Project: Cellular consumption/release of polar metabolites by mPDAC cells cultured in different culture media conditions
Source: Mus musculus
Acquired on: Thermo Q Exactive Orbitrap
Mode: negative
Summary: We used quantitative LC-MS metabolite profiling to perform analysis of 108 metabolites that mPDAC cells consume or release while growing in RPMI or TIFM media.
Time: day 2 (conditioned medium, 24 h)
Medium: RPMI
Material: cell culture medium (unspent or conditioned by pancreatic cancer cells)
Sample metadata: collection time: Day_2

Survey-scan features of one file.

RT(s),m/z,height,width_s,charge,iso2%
546,251.947,6.7e4,10,-,-
546,159.446,6.7e4,24,-,-
546,98.954,5.8e4,18,-,-
546,253.944,5.7e4,8,-,-
546,145.052,5.7e4,13,-,-
546,506.352,5.5e4,23,-,-
546,440.875,5.4e4,8,-,-
546,119.946,5.1e4,19,-,-
546,275.937,5.0e4,7,-,-
546,162.539,4.1e4,16,-,-
546,74.216,3.9e4,12,-,-
546,82.274,3.0e4,12,-,-
547,258.923,2.3e5,13,-,-
547,134.866,2.1e5,26,-,-
547,390.889,1.7e5,11,-,-
547,96.966,1.7e5,17,-,-
547,96.996,1.5e5,10,-,-
547,96.956,1.5e5,6,-,-
547,254.940,1.4e5,14,-,-
547,270.800,1.3e5,12,-,-
547,162.840,1.2e5,13,-,-
547,234.933,9.2e4,11,-,-
547,423.938,8.3e4,18,-,-
547,132.947,8.0e4,8,-,-
547,350.362,7.7e4,26,-,-
547,165.602,5.2e4,23,-,-
547,128.692,5.1e4,11,-,-
547,541.276,4.1e4,10,-,-
547,73.602,3.7e4,23,-,-
547,211.940,3.6e4,13,-,-
548,276.934,2.2e5,11,-,-
548,117.020,2.1e5,14,-,-
548,118.953,1.2e5,11,-,-
548,160.843,1.2e5,16,-,-
548,74.962,1.0e5,11,-,-
548,266.806,1.0e5,17,-,-
548,129.894,8.5e4,5,-,-
548,523.372,8.2e4,21,-,-
548,434.896,8.1e4,10,-,-
548,341.000,6.6e4,12,-,-
548,121.984,6.2e4,18,-,-
548,236.930,5.7e4,11,-,-
548,356.918,5.6e4,8,-,-
548,144.137,5.4e4,25,-,-
548,184.704,5.4e4,24,-,-
548,586.767,4.9e4,20,-,-
548,86.409,3.6e4,27,-,-
549,150.032,2.4e5,15,-,-
549,98.963,2.0e5,11,-,-
549,119.987,1.7e5,15,-,-
549,210.844,1.3e5,12,-,-
549,74.941,9.6e4,12,-,-
549,121.034,8.6e4,13,-,-
549,197.960,8.4e4,18,-,-
549,753.658,7.3e4,13,-,-
549,92.471,6.5e4,20,-,-
549,188.449,6.2e4,7,-,-
549,98.940,6.0e4,10,-,-
549,312.353,6.0e4,20,-,-
549,149.316,6.0e4,21,-,-
549,99.418,5.8e4,11,-,-
549,197.527,5.7e4,21,-,-
549,329.088,5.2e4,12,-,-
549,85.251,5.1e4,26,-,-
549,150.205,4.2e4,13,-,-
549,81.197,4.2e4,36,-,-
549,119.312,4.1e4,27,-,-
551,152.885,1.6e5,17,-,-
551,159.505,1.4e5,5,-,-
551,220.015,9.8e4,18,-,-
551,159.565,8.0e4,18,-,-
551,250.851,7.1e4,19,-,-
551,469.733,7.0e4,26,-,-
551,88.005,6.1e4,29,-,-
551,188.417,5.9e4,23,-,-
551,95.033,5.7e4,14,-,-
551,221.008,5.7e4,29,-,-
551,146.693,5.6e4,19,-,-
551,411.498,5.3e4,26,-,-
551,158.589,5.3e4,26,-,-
551,115.004,4.9e4,28,-,-
551,88.799,4.9e4,21,-,-
551,152.924,4.7e4,27,-,-
551,125.903,4.4e4,19,-,-
551,72.690,3.9e4,12,-,-
551,123.869,3.8e4,17,-,-
551,74.192,3.4e4,32,-,-
552,98.958,1.4e5,16,-,-
552,136.864,1.3e5,12,-,-
552,638.024,1.3e5,20,-,-
552,246.059,9.4e4,17,-,-
552,154.882,8.4e4,14,-,-
552,208.847,8.0e4,18,-,-
552,662.388,7.1e4,9,-,-
552,411.493,6.5e4,13,-,-
552,154.870,6.4e4,13,-,-
552,98.800,6.3e4,8,-,-
552,301.905,5.9e4,13,-,-
552,384.523,5.8e4,21,-,-
552,232.614,5.8e4,21,-,-
